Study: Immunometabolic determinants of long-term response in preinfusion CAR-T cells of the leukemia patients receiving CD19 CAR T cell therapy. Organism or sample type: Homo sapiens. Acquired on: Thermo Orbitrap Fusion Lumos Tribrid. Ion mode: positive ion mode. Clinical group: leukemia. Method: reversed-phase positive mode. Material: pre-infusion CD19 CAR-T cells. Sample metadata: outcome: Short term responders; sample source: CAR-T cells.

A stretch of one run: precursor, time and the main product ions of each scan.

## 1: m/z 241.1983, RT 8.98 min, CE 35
(75.026, 911), (93.037, 999), (115.057, 215), (116.053, 294), (119.052, 55), (129.073, 42), (213.167, 178), (241.199, 939)

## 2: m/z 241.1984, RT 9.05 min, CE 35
(75.026, 765), (93.037, 840), (115.057, 273), (116.053, 259), (119.052, 69), (129.073, 45), (213.167, 216), (241.199, 999)

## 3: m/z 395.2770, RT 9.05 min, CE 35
(95.086, 5), (109.101, 6), (128.136, 5), (313.128, 8), (355.070, 8), (395.277, 999)

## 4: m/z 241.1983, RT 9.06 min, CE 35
(75.026, 866), (76.026, 344), (76.029, 144), (93.037, 999), (94.036, 398), (94.040, 170), (115.057, 251), (116.053, 68), (116.057, 123), (116.061, 100), (119.052, 63), (213.167, 45), (214.170, 284)

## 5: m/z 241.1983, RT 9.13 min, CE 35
(55.054, 57), (59.031, 50), (75.026, 850), (76.026, 289), (76.029, 137), (93.037, 999), (94.036, 397), (94.040, 153), (115.057, 298), (116.053, 87), (116.057, 137), (116.061, 140), (119.052, 87), (129.073, 57), (213.167, 45), (214.170, 355)

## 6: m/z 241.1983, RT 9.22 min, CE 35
(55.054, 60), (59.031, 49), (69.070, 43), (75.026, 925), (76.026, 378), (76.029, 143), (93.037, 999), (94.036, 377), (94.040, 154), (95.086, 42), (115.057, 436), (116.053, 75), (116.057, 188), (116.061, 184), (119.052, 94), (120.052, 41), (133.068, 49), (214.170, 350)

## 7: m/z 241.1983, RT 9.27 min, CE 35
(55.054, 28), (59.031, 34), (75.026, 569), (77.042, 23), (93.037, 543), (115.057, 356), (116.053, 52), (119.052, 60), (129.073, 35), (133.068, 35), (213.167, 187), (241.199, 999)

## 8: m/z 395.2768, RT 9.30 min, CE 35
(75.074, 8), (109.101, 9), (184.073, 9), (273.971, 9), (344.067, 8), (355.071, 11), (395.277, 999)

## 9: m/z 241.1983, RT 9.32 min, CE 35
(55.054, 32), (75.026, 458), (93.036, 648), (115.057, 382), (116.052, 151), (119.052, 32), (133.068, 42), (213.167, 78), (241.199, 999)

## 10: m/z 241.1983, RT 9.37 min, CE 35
(59.031, 28), (75.026, 573), (93.036, 664), (115.057, 379), (116.052, 56), (133.068, 45), (213.167, 81), (241.199, 999)

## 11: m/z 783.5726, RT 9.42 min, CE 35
(86.096, 69), (125.000, 84), (184.074, 999), (185.077, 116), (783.573, 398)

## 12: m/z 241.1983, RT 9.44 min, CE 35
(75.026, 881), (93.036, 999), (115.057, 169), (116.053, 87), (119.052, 48), (213.167, 121), (241.199, 659)

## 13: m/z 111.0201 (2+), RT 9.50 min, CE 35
(55.054, 50), (56.049, 62), (68.049, 120), (69.045, 44), (70.065, 999), (72.937, 52), (78.999, 44), (79.498, 40), (83.060, 149), (84.081, 45), (87.004, 64), (87.506, 48), (88.004, 411), (88.503, 92), (94.065, 120), (96.068, 101), (97.009, 128), (98.961, 45), (99.512, 91), (113.964, 144), (115.964, 393), (116.962, 90), (116.972, 132), (133.975, 89)

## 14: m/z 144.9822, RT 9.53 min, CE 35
(62.929, 777), (75.026, 62), (93.037, 83), (103.956, 259), (121.966, 999), (144.982, 98)

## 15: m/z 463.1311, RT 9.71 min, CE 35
(73.047, 117), (91.057, 104), (149.045, 153), (167.056, 125), (207.032, 43), (223.064, 769), (225.043, 828), (227.023, 90), (265.020, 44), (281.052, 343), (283.031, 130), (285.010, 186), (297.083, 166), (299.062, 999), (355.071, 266), (359.029, 50), (371.102, 63)

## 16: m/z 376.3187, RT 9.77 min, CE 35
(74.096, 22), (78.081, 14), (91.058, 13), (174.900, 16), (210.843, 14), (272.327, 16), (287.085, 17), (376.319, 999)

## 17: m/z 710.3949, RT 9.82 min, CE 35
(103.070, 881), (115.925, 923), (156.998, 905), (257.136, 949), (259.272, 999), (323.702, 940), (518.149, 996)

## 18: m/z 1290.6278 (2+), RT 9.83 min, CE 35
(337.024, 100), (393.087, 91), (469.118, 47), (525.181, 190), (581.244, 506), (637.306, 999), (638.310, 44)

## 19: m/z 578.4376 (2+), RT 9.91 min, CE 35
(108.086, 272), (115.075, 449), (117.087, 108), (117.091, 809), (137.107, 144), (157.123, 260), (174.355, 94), (175.133, 852), (178.286, 999), (204.154, 299), (206.369, 113), (233.176, 913), (235.790, 102), (251.186, 148), (262.197, 293), (291.218, 290), (320.239, 127), (349.261, 302), (367.270, 270), (407.304, 289), (425.313, 249), (437.125, 130), (465.346, 166), (523.389, 156), (561.412, 128), (561.913, 154), (573.453, 124), (856.564, 131)

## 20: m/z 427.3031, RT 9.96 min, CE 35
(178.284, 27), (427.303, 999)

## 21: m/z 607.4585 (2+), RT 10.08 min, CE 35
(115.075, 518), (117.091, 669), (151.566, 89), (157.122, 274), (161.247, 100), (169.958, 87), (175.133, 999), (178.283, 815), (233.175, 943), (241.689, 232), (262.197, 345), (291.217, 412), (299.730, 182), (309.227, 136), (328.750, 185), (349.259, 338), (367.270, 183), (407.301, 293), (425.313, 147), (439.205, 203), (465.343, 181), (495.268, 239), (523.385, 124), (551.331, 247), (598.945, 178), (934.711, 130), (981.991, 131), (1129.992, 126)

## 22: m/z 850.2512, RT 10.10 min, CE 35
(91.057, 98), (95.086, 60), (149.045, 92), (167.056, 88), (184.074, 89), (223.064, 164), (225.044, 288), (235.963, 58), (268.980, 80), (281.052, 180), (283.031, 102), (285.010, 742), (299.063, 509), (324.987, 73), (341.020, 146), (344.976, 57), (355.071, 999), (359.030, 427), (371.103, 466), (429.090, 286), (445.122, 174), (487.552, 57), (503.110, 81), (549.489, 68), (551.506, 270), (576.506, 103), (577.521, 247), (766.271, 54)

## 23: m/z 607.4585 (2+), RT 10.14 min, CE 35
(115.075, 436), (117.091, 491), (144.637, 104), (148.046, 102), (155.489, 101), (157.123, 280), (170.738, 105), (175.133, 999), (178.283, 250), (179.735, 108), (204.154, 199), (230.237, 133), (233.175, 610), (251.186, 164), (291.217, 294), (349.260, 161), (383.143, 195), (383.742, 142), (391.786, 131), (407.302, 264), (439.205, 321), (465.343, 152), (471.516, 153), (495.268, 544), (508.288, 124), (551.332, 296), (780.229, 128), (1013.649, 189)

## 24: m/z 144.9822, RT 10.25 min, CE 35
(62.929, 713), (103.955, 291), (121.966, 999), (144.982, 87)

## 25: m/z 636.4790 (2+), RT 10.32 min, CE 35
(115.075, 500), (117.091, 673), (137.107, 143), (157.122, 373), (175.133, 999), (178.279, 189), (178.288, 330), (184.074, 187), (204.154, 186), (233.175, 751), (262.196, 382), (291.217, 521), (309.228, 227), (328.751, 133), (378.395, 102), (407.302, 374), (425.312, 242), (465.344, 234), (483.355, 124), (497.536, 99), (498.365, 116), (513.332, 97), (541.398, 101), (601.345, 95), (674.509, 104), (681.252, 111), (964.724, 142), (993.140, 115)

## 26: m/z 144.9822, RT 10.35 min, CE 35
(62.929, 821), (75.026, 44), (93.037, 46), (103.956, 284), (121.966, 999), (131.962, 42), (144.982, 98)

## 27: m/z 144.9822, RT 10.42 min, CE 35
(62.929, 787), (75.026, 42), (93.037, 44), (103.956, 313), (121.966, 999), (131.962, 42), (144.982, 96)

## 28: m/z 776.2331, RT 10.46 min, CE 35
(91.057, 81), (144.070, 41), (149.045, 140), (167.056, 109), (184.074, 322), (185.078, 47), (223.064, 327), (225.044, 320), (239.095, 48), (261.073, 44), (268.977, 48), (281.052, 256), (285.011, 632), (295.104, 49), (297.083, 150), (299.063, 740), (331.979, 49), (341.019, 93), (355.071, 979), (356.193, 47), (359.030, 448), (371.103, 999), (373.082, 63), (415.037, 75), (429.090, 445), (445.122, 384), (503.110, 191), (643.835, 53)

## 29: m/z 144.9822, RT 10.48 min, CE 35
(62.929, 687), (93.037, 43), (103.956, 314), (121.966, 999), (144.982, 96)

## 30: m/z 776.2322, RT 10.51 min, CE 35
(91.057, 140), (149.045, 185), (167.056, 124), (184.074, 202), (223.064, 330), (225.043, 352), (227.023, 44), (267.000, 87), (268.979, 74), (281.052, 322), (283.031, 92), (285.010, 797), (297.083, 146), (299.062, 806), (324.987, 74), (341.019, 93), (342.997, 42), (344.977, 83), (355.070, 999), (359.029, 486), (371.102, 625), (373.081, 50), (415.038, 53), (429.089, 364), (445.121, 236), (503.108, 140)
